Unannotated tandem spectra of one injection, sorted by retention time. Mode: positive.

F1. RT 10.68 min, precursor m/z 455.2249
102.0940   0.70, 121.0390   0.32, 123.0890   1.00, 133.0630   0.41, 231.0300   0.50, 297.3260   0.54, 325.0561   0.33, 377.1840   0.34, 409.3420   0.32, 437.2170   0.37

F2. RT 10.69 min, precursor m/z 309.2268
72.9430   0.09, 90.9800   0.21, 109.0821   0.08, 123.0960   0.11, 209.0540   0.12, 221.1651   0.71, 224.9951   0.28, 237.1780   0.10, 239.0090   1.00, 293.1070   0.13

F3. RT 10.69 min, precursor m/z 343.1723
73.0291   0.40, 85.0250   0.40, 91.0761   0.50, 95.0461   0.32, 105.0340   0.57, 123.1580   0.58, 163.0890   1.00, 202.0520   0.30, 220.0990   0.33, 283.1060   0.31

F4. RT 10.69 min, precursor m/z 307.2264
58.8981   0.70, 99.0071   0.81, 109.0980   0.80, 149.0611   0.76, 163.9640   0.54, 164.9840   0.79, 203.0011   0.51, 213.0960   0.53, 271.1010   0.56, 289.2450   1.00

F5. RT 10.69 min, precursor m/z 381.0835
123.1120   0.17, 124.0881   0.12, 165.0020   0.69, 189.1310   0.14, 193.1130   0.15, 202.1970   0.34, 217.0580   1.00, 233.0231   0.14, 321.2371   0.16, 363.0760   0.53

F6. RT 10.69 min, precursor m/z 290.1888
81.0231   0.33, 98.9680   0.41, 104.9581   0.34, 123.0810   0.44, 144.9281   0.48, 148.1060   0.41, 166.9710   0.32, 168.0970   0.97, 202.1180   1.00, 272.0830   0.38

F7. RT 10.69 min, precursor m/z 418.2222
68.9980   0.25, 105.0000   0.47, 119.0581   1.00, 121.0600   0.56, 123.0831   0.46, 142.1541   0.51, 155.0051   0.33, 202.0910   0.27, 229.1730   0.28, 383.3580   0.47

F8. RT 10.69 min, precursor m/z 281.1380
56.9050   0.52, 73.0160   0.47, 91.0450   0.36, 95.0631   0.32, 116.9521   1.00, 132.9840   0.39, 163.0290   0.73, 164.0030   0.67, 165.0491   0.43, 267.0000   0.80

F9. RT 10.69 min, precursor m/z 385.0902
90.9840   0.29, 148.9510   0.25, 167.0860   0.23, 221.9790   0.45, 225.1150   0.91, 226.0430   1.00, 239.0630   0.44, 240.0240   0.48, 245.0450   0.32, 300.1010   0.26

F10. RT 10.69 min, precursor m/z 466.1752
336.9380   0.16, 393.1140   1.00, 449.1060   0.17

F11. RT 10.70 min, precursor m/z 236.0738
55.9030   0.23, 56.9551   0.84, 57.9390   0.35, 58.8951   0.20, 95.0051   0.44, 104.0871   0.25, 140.9120   0.43, 179.0580   0.21, 180.1370   1.00, 219.1330   0.79

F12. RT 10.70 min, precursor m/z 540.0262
123.0701   0.84, 184.0540   0.46, 216.0540   0.66, 300.9720   1.00, 302.1140   0.53, 303.1781   0.55, 326.3750   0.54, 418.8760   0.70, 504.1100   0.51, 522.3190   0.50

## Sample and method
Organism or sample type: Homo sapiens
MS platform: Orbitrap Eclipse
Study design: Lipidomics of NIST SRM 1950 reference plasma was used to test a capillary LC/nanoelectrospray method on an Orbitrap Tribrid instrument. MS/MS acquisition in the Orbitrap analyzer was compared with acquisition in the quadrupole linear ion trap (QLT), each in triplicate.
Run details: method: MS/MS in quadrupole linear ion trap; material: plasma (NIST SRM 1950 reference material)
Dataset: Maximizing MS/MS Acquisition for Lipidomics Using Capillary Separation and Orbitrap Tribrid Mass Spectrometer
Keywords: lipidomics, nanoLC, tribrid instrument
